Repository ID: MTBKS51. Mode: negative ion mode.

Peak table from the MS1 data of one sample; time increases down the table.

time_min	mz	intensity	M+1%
10.47	142.937	5.1e0	-
10.48	721.367	4.7e1	-
10.49	117.932	4.1e1	-
10.49	137.010	3.0e1	-
10.49	187.983	6.6e0	-
10.49	675.366	6.1e1	-
10.49	172.870	1.7e1	-
10.49	134.992	1.6e1	-
10.49	199.852	1.4e1	-
10.49	190.933	1.2e1	-
10.49	287.773	8.1e0	-
10.50	188.862	9.0e0	-
10.50	189.859	7.1e0	-
10.51	174.878	1.6e1	-
10.51	127.877	7.1e0	-
10.51	270.874	7.1e0	-
10.53	199.856	2.8e1	-
10.53	171.881	7.0e0	-
10.54	188.867	8.9e0	-
10.54	793.289	5.1e0	-
10.55	418.980	3.0e1	-
10.55	162.987	2.0e1	-
10.55	101.945	1.6e1	-
10.56	125.932	3.6e1	17
10.57	675.372	5.4e1	-
10.60	173.877	2.2e1	-
10.60	172.866	1.8e1	-
10.60	265.153	7.1e0	-
10.60	103.925	2.1e1	-
10.60	162.990	1.2e1	-
10.60	134.986	7.1e0	-
10.61	183.016	1.2e1	-
10.61	190.926	1.2e1	-
10.63	154.941	8.1e0	-
10.64	174.876	2.4e1	-
10.65	101.940	1.8e1	-
10.66	206.979	2.0e1	-
10.66	113.931	9.1e0	-
10.67	187.857	1.4e1	-
10.67	171.931	9.2e0	-
10.68	137.012	3.7e1	-
10.68	176.853	6.1e0	-
10.69	198.869	1.1e1	-
10.70	118.995	8.7e0	-
10.71	134.989	1.3e1	-
10.71	190.933	1.2e1	-
10.73	125.880	1.3e1	-
10.73	171.876	1.1e1	-
10.73	127.874	7.1e0	-
10.73	170.874	6.1e0	-
10.75	101.931	1.1e1	-
10.76	171.943	6.3e0	-
10.77	134.897	2.1e1	-
10.78	178.976	1.0e1	-
10.78	155.868	6.1e0	-
10.79	199.857	2.3e1	-
10.79	418.987	2.1e1	-
10.79	112.990	1.3e1	-
10.79	405.264	7.1e0	-
10.79	197.871	6.1e0	-
10.80	145.933	2.2e1	-
10.82	200.859	1.6e1	-
10.82	136.892	1.2e1	-
10.82	352.859	1.1e1	-
10.83	134.901	2.0e1	-
10.84	217.860	1.3e1	-
10.85	200.868	1.4e1	-
10.85	135.909	7.1e0	-
10.87	102.952	3.5e1	-
10.87	162.985	1.4e1	-
10.87	274.799	6.5e0	-
10.87	127.940	5.9e0	-
10.88	418.978	2.9e1	-
10.88	114.937	2.0e1	-
10.88	172.870	2.1e1	-
10.88	171.883	7.1e0	-
10.89	190.933	1.2e1	-
10.90	119.001	7.2e0	-
10.91	103.924	1.8e1	-
10.91	188.857	6.1e0	-
10.92	127.875	9.2e0	-
10.93	146.941	2.3e1	-
10.93	136.894	8.5e0	-
10.93	127.929	8.1e0	-
10.93	265.827	6.1e0	-
10.94	272.794	1.8e1	-
10.97	134.992	1.2e1	-
10.97	187.858	1.1e1	-
10.98	103.921	1.2e1	-
10.98	128.931	6.1e0	-
10.99	137.012	3.6e1	-
10.99	134.903	2.1e1	-
10.99	171.881	6.1e0	-
11.00	215.869	7.1e0	-
11.00	290.799	6.1e0	-
11.01	216.861	1.7e1	-
11.01	112.990	1.3e1	-
11.01	125.876	8.1e0	-
11.02	144.928	3.5e1	-
11.02	199.857	2.2e1	-
